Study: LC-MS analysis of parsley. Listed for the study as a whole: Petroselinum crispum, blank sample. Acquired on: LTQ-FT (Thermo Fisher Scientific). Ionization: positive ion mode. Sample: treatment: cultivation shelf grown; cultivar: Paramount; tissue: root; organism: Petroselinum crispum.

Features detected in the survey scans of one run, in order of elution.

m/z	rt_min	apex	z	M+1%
353.0872	33.99	3.0e4	1	11
485.1297	33.99	2.8e4	1	16
474.1976	33.99	2.0e4	-	-
496.2664	34.03	3.7e4	1	16
416.1190	34.07	8.4e4	1	13
254.0661	34.07	8.2e4	1	7
684.2448	34.07	1.7e4	1	23
492.2084	34.11	4.4e4	1	12
339.0926	34.16	4.0e4	1	7
485.1065	34.16	3.2e4	1	14
893.2941	34.16	2.8e4	1	26
546.0676	34.16	2.6e4	1	20
321.0821	34.16	2.6e4	1	9
910.3209	34.16	2.4e4	1	29
359.1340	34.24	1.1e5	1	12
313.0922	34.24	2.7e4	1	10
729.2252	34.24	1.8e4	1	28
538.2133	34.28	1.1e5	1	20
386.2025	34.28	6.8e4	1	11
394.2441	34.28	3.3e4	1	14
474.1913	34.28	1.8e4	1	18
414.2341	34.28	1.7e4	1	14
366.2129	34.28	1.6e4	1	9
482.1664	34.42	3.5e4	1	15
436.1820	34.42	3.3e4	1	13
665.2291	34.46	1.1e5	1	29
647.2190	34.46	1.6e4	1	20
719.1491	34.46	1.5e4	1	26
339.1917	34.55	2.5e4	1	14
321.1812	34.60	1.9e4	1	12
318.1185	34.69	4.9e4	1	8
729.2240	34.69	3.6e4	1	25
567.1712	34.73	3.6e4	1	20
531.2075	34.78	7.3e4	1	21
566.2449	34.78	3.2e4	1	17
516.1979	34.87	9.3e4	1	20
342.1763	34.87	1.9e4	1	9
346.1501	34.87	1.6e4	1	12
651.2629	34.87	1.5e4	1	22
323.1969	35.09	8.8e4	1	11
721.1644	35.09	5.3e4	1	18
505.1925	35.09	3.9e4	1	14
705.2018	35.09	3.4e4	1	17
343.1393	35.09	2.7e4	1	14
720.1579	35.09	2.5e4	-	-
476.2067	35.13	4.8e4	1	16
697.2348	35.13	4.1e4	1	26
580.1884	35.13	2.1e4	1	16
500.2975	35.31	2.1e4	1	17
427.1575	35.40	5.5e4	1	9
665.2288	35.49	9.9e4	1	26
399.1652	35.49	6.5e4	1	13
434.2024	35.49	3.9e4	1	14
743.2035	35.49	2.9e4	1	26
426.2337	35.53	3.4e4	1	12
312.1656	35.53	2.0e4	1	9
421.2005	35.62	6.0e4	1	13
379.2710	35.79	2.6e4	1	12
566.1729	35.79	1.7e4	1	14
471.2441	35.84	1.1e5	1	15
393.2029	35.93	1.5e4	1	13
476.1767	35.97	1.1e5	1	16
661.1985	36.06	1.1e5	1	25
696.2366	36.06	2.1e4	-	-
665.2307	36.10	1.8e4	1	37
682.2572	36.14	2.1e4	1	21
372.1660	36.14	1.7e4	1	13
502.2508	36.14	1.6e4	1	13
761.2523	36.19	1.7e4	1	18
768.2575	36.23	3.5e4	1	23
597.1832	36.23	1.6e4	1	20
516.1933	36.27	4.2e4	1	12
502.2117	36.27	2.8e4	1	14
425.0933	36.27	2.6e4	1	11
541.2624	36.32	5.8e4	1	16
487.1926	36.36	1.0e5	1	16
473.1911	36.36	4.5e4	2	34
504.2198	36.36	1.5e4	1	12
478.1383	36.41	8.0e4	1	13
516.2297	36.41	1.6e4	1	17
525.1950	36.45	3.0e4	1	15
556.2401	36.45	1.7e4	1	29
770.2715	36.71	1.0e5	1	27
411.1140	36.71	2.5e4	1	11
753.2463	36.71	2.5e4	1	24
595.1480	36.76	3.9e4	1	30
591.1929	36.80	4.1e4	1	21
355.1027	36.84	4.0e4	1	13
542.1810	36.97	3.3e4	1	16
480.2445	37.01	6.7e4	1	17
459.1298	37.06	4.6e4	1	12
508.2763	37.06	2.4e4	1	15
859.2519	37.06	2.1e4	1	24
538.2140	37.06	1.9e4	1	14
492.2087	37.10	3.0e4	1	12
521.1876	37.10	1.9e4	-	-
500.2980	37.10	1.6e4	1	18
659.8210	37.14	2.2e4	2	54
768.2579	37.19	6.3e4	1	23
411.1145	37.19	1.8e4	1	13
589.1780	37.19	1.5e4	1	20
448.2185	37.23	1.0e5	1	16
822.3418	37.23	6.1e4	1	22
456.0723	37.23	4.1e4	1	11
445.1650	37.23	3.2e4	1	12
441.1168	37.23	3.2e4	1	11
536.1985	37.32	6.6e4	1	14
519.1721	37.32	6.3e4	1	14
758.2719	37.32	1.8e4	1	25
356.1169	37.44	9.9e4	1	11
423.1808	37.44	4.2e4	1	12
425.0938	37.44	2.1e4	1	11
468.2389	37.44	2.0e4	1	12
338.1066	37.44	1.6e4	1	11
894.3252	37.49	2.7e4	1	30
528.1939	37.49	2.6e4	1	14
482.2612	37.49	1.9e4	1	13
553.2776	37.53	4.7e4	1	18
521.1887	37.53	2.0e4	1	25
359.1498	37.53	1.9e4	1	14
521.1322	37.53	1.7e4	1	16
341.1390	37.57	6.1e4	1	16
534.1836	37.57	3.4e4	-	-
584.2723	37.57	3.1e4	1	20
519.2455	37.57	3.0e4	1	14
478.1933	37.61	6.3e4	1	11
517.1570	37.61	1.7e4	-	-
481.1721	37.66	1.9e4	1	18
783.2368	37.79	6.5e4	1	29
520.2042	37.83	3.0e4	-	-
405.1189	37.88	3.8e4	1	15
445.1650	37.88	2.9e4	1	14
566.2093	37.92	5.8e4	1	17
380.1923	37.96	3.1e4	1	10
408.2238	38.00	1.6e4	1	21
915.3539	38.04	3.5e4	1	31
577.1702	38.04	1.8e4	-	-
500.2983	38.04	1.6e4	1	13
373.1286	38.08	7.0e4	1	17
570.2192	38.08	7.0e4	-	-
503.1926	38.08	3.4e4	1	17
522.2181	38.13	9.1e4	1	15
829.2055	38.17	3.4e4	1	23
851.4156	38.17	2.5e4	1	35
757.2199	38.26	3.6e4	1	23
485.1664	38.30	2.1e4	1	15
324.2077	38.30	1.8e4	-	-
595.1669	38.35	2.5e4	1	21
520.2033	38.39	7.0e4	1	8
333.1911	38.39	2.0e4	1	24
333.1912	38.48	4.8e4	1	10
350.2180	38.48	2.0e4	1	13
462.1433	38.52	1.0e5	1	19
676.2432	38.52	6.6e4	1	26
373.1135	38.61	3.8e4	1	11
390.1403	38.61	1.6e4	-	-
518.2456	38.65	2.9e4	1	10
501.2190	38.65	1.6e4	1	15
499.2398	38.70	5.2e4	1	15
535.1094	38.79	6.6e4	1	18
407.0830	38.83	1.7e4	-	-
425.0934	38.87	6.9e4	1	10
508.2765	38.87	3.1e4	1	14
515.1410	38.87	2.1e4	1	16
463.2187	38.87	2.0e4	1	12
509.2243	38.87	1.5e4	1	14
681.1682	38.92	2.7e4	1	24
595.1675	38.92	2.5e4	1	20
683.2674	38.96	5.9e4	1	21
480.1700	38.96	2.4e4	1	16
470.1614	39.18	3.6e4	-	-
492.1562	39.22	2.0e4	1	10
311.1288	39.26	2.5e4	1	15
465.2354	39.43	4.2e4	1	11
600.2619	39.43	4.1e4	1	18
486.1633	39.43	3.3e4	1	13
800.2882	39.43	2.9e4	1	27
480.1711	39.43	2.6e4	1	16
307.0824	39.43	1.8e4	1	13
482.2625	39.51	2.5e4	1	16
609.1308	39.51	2.2e4	1	19
833.2930	39.55	9.5e4	1	32
341.1395	39.59	8.5e4	1	13
473.1829	39.59	8.2e4	1	20
538.2161	39.59	7.9e4	1	15
491.1791	39.59	6.4e4	1	39
547.1611	39.59	4.9e4	1	17
531.1868	39.59	3.4e4	1	16
313.0931	39.59	3.3e4	1	9
521.1898	39.59	2.1e4	1	22
583.1694	39.62	5.0e4	1	16
500.1728	39.62	3.8e4	-	-
600.1960	39.62	3.4e4	1	18
521.2045	39.62	2.5e4	1	14
445.1365	39.62	1.5e4	1	13
399.2029	39.70	3.7e4	1	10
499.2402	39.74	5.5e4	1	15
813.2124	39.74	3.0e4	1	21
404.1199	39.74	2.3e4	-	-
470.1606	39.79	6.3e4	1	11
562.1783	39.79	6.1e4	1	16
885.4023	39.79	1.7e4	1	43
413.1088	39.87	5.9e4	1	14
502.2775	39.87	3.9e4	1	17
535.1828	39.87	3.7e4	1	18
505.1929	39.87	2.6e4	1	15
522.2195	39.91	1.0e5	1	15
516.2392	39.91	1.5e4	1	17
373.1289	39.95	1.1e5	1	18
540.2091	39.95	7.3e4	1	20
783.2581	39.95	5.4e4	1	20
411.1144	39.95	5.0e4	1	10
505.1720	39.95	2.9e4	1	15
573.1680	39.95	1.9e4	1	14
482.2612	39.99	2.0e4	1	13
757.2211	40.03	5.4e4	1	20
503.1924	40.07	3.5e4	1	15
608.2202	40.07	2.9e4	1	21
591.1939	40.07	1.9e4	1	15
783.1636	40.11	1.0e5	1	26
380.1923	40.11	2.0e4	-	-
607.2038	40.16	6.2e4	1	22
602.2758	40.16	3.3e4	1	18
345.1010	40.16	1.8e4	1	11
642.2411	40.20	1.9e4	1	20
432.1876	40.20	1.8e4	1	20
486.1554	40.28	4.7e4	1	11
629.2670	40.28	1.7e4	1	17
600.2600	40.37	6.1e4	1	19
511.2401	40.37	2.7e4	1	13
561.1830	40.37	2.1e4	1	16
606.2043	40.41	4.6e4	-	-
592.2404	40.45	1.9e4	1	22
656.2204	40.45	1.8e4	1	22
413.1084	40.49	1.1e5	1	13
430.1351	40.49	6.0e4	1	12
813.1760	40.49	3.8e4	1	29
395.0982	40.49	2.3e4	1	15
251.0919	40.49	2.0e4	1	10
499.2397	40.54	2.7e4	1	14
497.2241	40.54	2.0e4	1	16
551.2135	40.58	7.0e4	1	20
717.2042	40.58	3.3e4	1	21
679.2250	40.58	2.5e4	1	24
602.2093	40.62	5.3e4	1	18
484.3030	40.66	2.6e4	1	15
563.2138	40.66	2.5e4	1	18
585.1827	40.66	2.2e4	1	17
488.1410	40.76	5.0e4	1	12
516.1723	40.76	4.4e4	1	13
434.2028	40.76	4.2e4	1	14
607.2038	40.76	3.3e4	-	-
843.2212	40.76	2.7e4	1	29
509.0705	40.76	2.0e4	1	12
482.2608	40.80	2.7e4	1	13
502.2872	40.84	2.4e4	1	12
465.2342	40.84	2.1e4	1	17
589.1930	40.89	2.5e4	1	21
635.2353	40.89	1.9e4	1	19
495.1509	40.93	5.6e4	1	14
530.1884	40.93	3.5e4	1	15
536.1992	40.93	1.6e4	1	13
488.2142	40.97	3.4e4	1	12
414.1956	41.01	2.8e4	1	13
557.1856	41.05	1.0e5	1	18
573.1597	41.05	9.0e4	1	17
441.1040	41.05	3.9e4	1	11
1086.4300	41.05	3.7e4	1	32
588.1158	41.05	3.4e4	1	13
602.2764	41.05	2.2e4	1	21
562.1638	41.05	1.8e4	2	41
578.2466	41.05	1.6e4	1	20
572.2404	41.13	4.5e4	1	15
463.1476	41.13	3.1e4	1	13
542.2611	41.17	1.1e5	1	19
345.1704	41.17	8.4e4	1	14
363.1809	41.17	6.5e4	1	13
745.2216	41.17	2.9e4	1	26
327.1599	41.17	1.8e4	1	16
355.1031	41.21	1.0e5	1	10
729.2261	41.21	5.2e4	1	23
435.1299	41.21	1.6e4	1	13
652.2104	41.25	5.8e4	1	16
425.0937	41.25	3.7e4	1	10
681.1683	41.25	2.6e4	1	24
378.1591	41.25	2.4e4	1	10
484.3030	41.29	6.3e4	1	17
522.2749	41.29	2.0e4	1	16
520.1831	41.29	2.0e4	1	16
787.2686	41.29	1.9e4	1	29
635.1837	41.33	2.9e4	1	19
611.1626	41.33	2.5e4	1	23
393.1416	41.33	1.5e4	1	17
463.1611	41.37	6.8e4	1	15
445.1352	41.37	6.1e4	1	12
283.0818	41.37	5.2e4	1	8
548.1450	41.37	4.4e4	1	12
324.1085	41.37	2.4e4	-	-
265.0713	41.37	1.9e4	1	9
526.2298	41.41	3.5e4	1	25
519.1279	41.41	2.5e4	1	16
301.1077	41.41	1.9e4	1	12
503.1541	41.41	1.8e4	1	19
473.2030	41.49	3.4e4	1	13
490.2298	41.49	2.8e4	1	14
459.1871	41.53	7.6e4	1	15
512.2350	41.53	6.1e4	1	14
431.1559	41.58	3.1e4	1	15
524.1819	41.58	3.0e4	2	33
466.1931	41.58	2.7e4	1	14
442.1720	41.58	2.0e4	1	15
449.1666	41.62	5.5e4	1	13
542.2461	41.62	2.6e4	1	17
363.1658	41.62	1.9e4	1	11
800.2641	41.66	7.5e4	1	23
401.1816	41.74	1.0e5	1	13
464.2505	41.74	3.1e4	1	13
551.2143	41.74	1.7e4	1	19
361.0927	41.78	6.4e4	1	12
540.1732	41.78	5.6e4	1	13
383.1711	41.78	3.1e4	1	11
608.2209	41.78	2.7e4	1	13
445.1354	41.82	6.6e4	1	14
357.1343	41.82	2.3e4	1	11
550.2150	41.90	4.9e4	-	-
843.2229	41.94	3.9e4	1	26
456.1879	41.94	2.6e4	1	12
471.1150	41.94	1.7e4	-	-
609.1278	41.99	1.7e4	1	29
411.1410	42.03	5.3e4	1	13
667.2367	42.03	3.5e4	1	18
443.1925	42.07	2.0e4	1	17
480.2452	42.15	4.1e4	1	15
665.2462	42.15	2.1e4	1	21
537.1981	42.20	1.1e5	1	21
508.2770	42.20	2.2e4	1	15
495.1511	42.20	1.7e4	-	-
572.2356	42.20	1.5e4	1	20
626.2476	42.28	3.2e4	1	25
449.2393	42.32	8.4e4	1	17
702.2631	42.32	4.5e4	1	17
512.3080	42.32	3.6e4	1	14
287.1859	42.32	3.3e4	1	8
665.1738	42.32	1.6e4	1	25
549.2560	42.36	2.5e4	1	17
456.1812	42.40	2.5e4	1	12
479.1236	42.40	2.2e4	-	-
545.1886	42.40	2.1e4	1	20
513.2560	42.40	1.9e4	1	15
562.2151	42.40	1.6e4	-	-
565.1571	42.44	8.7e4	1	19
707.2687	42.44	5.5e4	1	22
579.2092	42.44	2.4e4	1	23
899.2135	42.44	1.9e4	1	27
551.2262	42.48	2.4e4	1	18
853.3664	42.48	2.3e4	1	29
389.1247	42.48	1.8e4	1	15
369.1196	42.52	5.6e4	1	12
404.1569	42.52	2.4e4	-	-
690.2439	42.52	2.4e4	1	30
563.2151	42.52	1.6e4	1	21
341.1393	42.57	9.9e4	-	-
415.1802	42.57	3.0e4	1	13
520.1971	42.60	4.5e4	-	-
608.2229	42.64	8.4e4	1	16
429.1416	42.64	2.5e4	1	15
559.1621	42.68	3.2e4	1	22
543.1877	42.68	2.0e4	1	21
1058.4361	42.72	9.4e4	1	43
681.2754	42.72	9.2e4	1	27
323.1292	42.72	8.5e4	1	14
651.2648	42.72	6.8e4	1	25
566.2637	42.72	6.4e4	1	20
639.2642	42.72	2.1e4	1	45
548.1656	42.72	2.0e4	2	55
621.1320	42.72	1.6e4	1	23
503.1780	42.76	1.1e5	1	42
516.2046	42.76	7.7e4	1	16
520.1976	42.76	7.1e4	1	22
312.1326	42.76	2.8e4	1	9
665.2496	42.79	5.4e4	-	-
690.2454	42.79	2.4e4	1	28
608.2774	42.83	2.6e4	1	23
675.1256	42.87	7.9e4	1	15
666.2643	42.87	6.4e4	1	16
497.2253	42.87	1.8e4	1	17
682.2597	42.87	1.8e4	1	25
734.2331	42.91	6.9e4	1	26
441.1409	42.91	4.2e4	1	12
674.1185	42.91	2.2e4	-	-
423.1307	42.91	1.7e4	1	14
359.1346	42.99	3.7e4	1	11
620.2950	43.03	7.4e4	1	20
533.1825	43.03	2.3e4	1	25
477.1984	43.03	2.2e4	1	15
585.2411	43.07	1.5e4	1	18
498.2621	43.19	2.1e4	1	15
492.2099	43.24	2.9e4	1	12
563.2153	43.28	2.2e4	1	15
653.2259	43.32	8.3e4	1	21
